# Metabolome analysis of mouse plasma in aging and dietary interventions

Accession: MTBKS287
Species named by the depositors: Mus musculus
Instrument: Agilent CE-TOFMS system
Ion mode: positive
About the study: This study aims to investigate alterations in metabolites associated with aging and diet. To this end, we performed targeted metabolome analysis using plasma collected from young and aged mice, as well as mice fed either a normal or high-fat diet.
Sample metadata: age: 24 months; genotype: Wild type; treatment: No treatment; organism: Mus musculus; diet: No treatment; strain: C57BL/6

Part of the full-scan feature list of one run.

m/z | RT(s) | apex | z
65.995 | 394 | 8.8e3 | -
66.549 | 394 | 4.8e3 | -
116.986 | 394 | 2.9e3 | -
107.069 | 396 | 4.2e3 | -
659.984 | 396 | 3.4e3 | -
66.160 | 397 | 1.3e4 | -
219.054 | 397 | 3.4e3 | -
182.032 | 397 | 2.5e3 | -
66.380 | 397 | 6.1e3 | -
66.634 | 398 | 4.3e3 | -
67.021 | 398 | 3.3e3 | -
66.992 | 398 | 3.0e3 | -
457.352 | 399 | 2.6e3 | -
68.018 | 399 | 3.9e3 | -
297.239 | 399 | 2.8e3 | -
66.559 | 400 | 4.7e3 | -
68.999 | 401 | 4.9e3 | -
107.072 | 401 | 4.0e3 | -
65.991 | 401 | 9.0e3 | -
67.162 | 401 | 3.3e3 | -
67.257 | 401 | 2.9e3 | -
355.281 | 402 | 5.6e3 | -
66.160 | 403 | 1.3e4 | -
116.986 | 406 | 3.8e3 | -
135.002 | 406 | 3.2e3 | -
457.353 | 406 | 2.7e3 | -
117.011 | 406 | 2.5e3 | -
67.021 | 407 | 3.0e3 | -
68.019 | 408 | 3.7e3 | -
66.832 | 409 | 3.7e3 | -
66.898 | 409 | 3.4e3 | -
297.245 | 409 | 2.4e3 | -
66.181 | 411 | 1.2e4 | -
67.011 | 411 | 3.0e3 | -
419.383 | 411 | 2.6e3 | -
375.361 | 411 | 2.5e3 | -
70.065 | 412 | 9.1e3 | -
65.986 | 412 | 8.5e3 | -
489.317 | 412 | 4.4e3 | -
66.230 | 415 | 7.9e3 | -
68.997 | 415 | 5.1e3 | -
173.062 | 415 | 3.0e3 | -
134.997 | 416 | 3.8e3 | -
68.021 | 417 | 4.1e3 | -
65.864 | 417 | 1.1e4 | -
66.968 | 419 | 3.2e3 | -
66.733 | 421 | 3.8e3 | -
162.991 | 421 | 2.5e3 | -
67.370 | 421 | 2.5e3 | -
67.026 | 422 | 3.3e3 | -
66.211 | 423 | 8.2e3 | -
64.980 | 423 | 2.5e3 | -
162.995 | 423 | 2.4e3 | -
117.010 | 424 | 2.6e3 | -
413.323 | 425 | 3.5e3 | -
66.804 | 426 | 3.7e3 | -
66.507 | 427 | 4.9e3 | -
183.215 | 427 | 2.7e3 | -
162.990 | 431 | 2.5e3 | -
134.997 | 432 | 3.8e3 | -
75.079 | 433 | 6.0e3 | -
133.035 | 433 | 5.3e3 | -
67.228 | 433 | 2.9e3 | -
66.253 | 434 | 7.3e3 | -
151.090 | 435 | 3.9e3 | -
377.329 | 437 | 3.4e3 | -
183.215 | 441 | 2.6e3 | -
173.062 | 443 | 2.6e3 | -
311.254 | 443 | 4.1e3 | -
134.996 | 443 | 3.7e3 | -
385.291 | 444 | 2.6e3 | -
182.032 | 445 | 2.7e3 | -
288.254 | 446 | 6.7e3 | -
117.092 | 447 | 1.0e4 | -
66.493 | 447 | 5.3e3 | -
316.286 | 447 | 3.6e3 | -
135.102 | 448 | 2.1e4 | -
622.028 | 448 | 1.4e4 | -
205.196 | 448 | 8.3e3 | 1
152.130 | 448 | 3.6e3 | -
65.944 | 449 | 9.4e3 | -
197.229 | 449 | 2.6e3 | -
67.360 | 449 | 2.5e3 | -
83.149 | 449 | 3.3e3 | -
68.071 | 449 | 2.5e3 | -
66.160 | 451 | 1.3e4 | -
97.202 | 451 | 2.5e3 | -
66.973 | 453 | 3.2e3 | -
66.024 | 453 | 8.7e3 | -
66.841 | 453 | 3.6e3 | -
67.219 | 453 | 2.8e3 | -
425.212 | 454 | 5.9e3 | -
134.996 | 456 | 3.4e3 | -
66.507 | 459 | 5.1e3 | -
182.038 | 459 | 2.6e3 | -
67.171 | 460 | 3.4e3 | -
183.211 | 460 | 2.5e3 | -
66.766 | 461 | 3.9e3 | -
97.211 | 462 | 3.9e3 | -
68.018 | 464 | 3.7e3 | -
65.968 | 465 | 8.7e3 | -
66.230 | 465 | 8.8e3 | -
67.021 | 466 | 3.1e3 | -
135.002 | 467 | 4.0e3 | -
182.033 | 467 | 2.5e3 | -
51.106 | 467 | 2.6e3 | -
162.995 | 468 | 3.2e3 | -
67.413 | 468 | 2.5e3 | -
66.926 | 473 | 3.3e3 | -
385.291 | 473 | 2.4e3 | -
165.058 | 473 | 3.6e3 | -
67.219 | 473 | 2.9e3 | -
67.356 | 473 | 2.5e3 | -
68.023 | 474 | 3.9e3 | -
134.997 | 474 | 3.5e3 | -
66.361 | 475 | 5.9e3 | -
297.238 | 476 | 2.5e3 | -
162.990 | 477 | 3.1e3 | -
66.230 | 479 | 8.0e3 | -
162.995 | 479 | 3.3e3 | -
66.464 | 481 | 5.4e3 | -
151.090 | 481 | 3.9e3 | -
97.170 | 482 | 8.7e3 | -
97.216 | 482 | 5.2e3 | -
83.149 | 482 | 3.2e3 | -
219.054 | 484 | 2.1e4 | -
162.991 | 484 | 1.9e4 | -
84.962 | 484 | 1.4e4 | -
237.070 | 484 | 4.8e3 | -
68.020 | 484 | 4.2e3 | -
130.966 | 484 | 4.1e3 | -
150.017 | 484 | 3.4e3 | -
153.035 | 487 | 2.0e4 | -
838.846 | 487 | 1.4e4 | 1
770.860 | 487 | 1.3e4 | 1
82.028 | 487 | 1.3e4 | -
906.826 | 487 | 9.6e3 | 1
155.031 | 487 | 8.9e3 | -
252.950 | 487 | 8.4e3 | -
974.815 | 487 | 7.8e3 | -
668.878 | 487 | 7.3e3 | -
208.985 | 487 | 6.9e3 | -
940.818 | 487 | 6.2e3 | 1
736.866 | 487 | 6.1e3 | -
95.048 | 487 | 5.6e3 | -
804.845 | 487 | 5.2e3 | -
139.056 | 487 | 5.1e3 | -
264.952 | 487 | 4.1e3 | -
476.901 | 487 | 3.9e3 | -
703.863 | 487 | 3.5e3 | 1
188.997 | 487 | 3.0e3 | -
332.942 | 487 | 3.0e3 | -
53.000 | 487 | 3.0e3 | -
123.004 | 487 | 2.6e3 | -
346.954 | 487 | 2.5e3 | -
87.005 | 487 | 1.7e4 | -
108.986 | 487 | 1.1e4 | -
96.046 | 487 | 5.4e3 | -
872.841 | 487 | 5.1e3 | -
113.023 | 487 | 4.7e3 | -
238.974 | 487 | 3.6e3 | -
564.893 | 487 | 2.6e3 | -
702.874 | 488 | 2.1e4 | -
429.319 | 490 | 3.0e3 | -
159.971 | 491 | 3.0e3 | -
531.392 | 491 | 3.0e3 | -
310.237 | 492 | 6.3e3 | -
457.353 | 492 | 4.2e3 | -
940.828 | 493 | 3.6e3 | -
91.111 | 494 | 4.5e3 | -
66.253 | 495 | 4.2e3 | -
338.268 | 496 | 3.0e3 | -
575.410 | 496 | 2.5e3 | -
311.254 | 497 | 1.0e4 | -
267.228 | 497 | 6.1e3 | -
66.662 | 497 | 2.5e3 | -
702.872 | 498 | 1.3e4 | -
253.215 | 498 | 4.5e3 | -
68.017 | 499 | 3.4e3 | -
96.042 | 499 | 3.0e3 | -
644.012 | 499 | 1.1e4 | -
608.875 | 499 | 2.5e3 | -
355.281 | 500 | 9.4e3 | -
443.335 | 500 | 6.4e3 | -
487.359 | 500 | 4.9e3 | -
267.234 | 501 | 5.4e3 | -
281.248 | 501 | 3.8e3 | -
385.291 | 501 | 3.5e3 | -
413.323 | 502 | 5.3e3 | 1
68.020 | 504 | 3.3e3 | -
153.008 | 504 | 2.6e3 | -
288.928 | 504 | 2.5e3 | -
85.026 | 505 | 1.3e4 | -
220.935 | 505 | 2.8e3 | -
96.046 | 506 | 2.8e3 | -
425.219 | 507 | 1.2e4 | 1
325.271 | 508 | 6.9e3 | -
97.172 | 508 | 3.7e3 | -
66.832 | 508 | 2.8e3 | -
122.058 | 509 | 1.2e4 | -
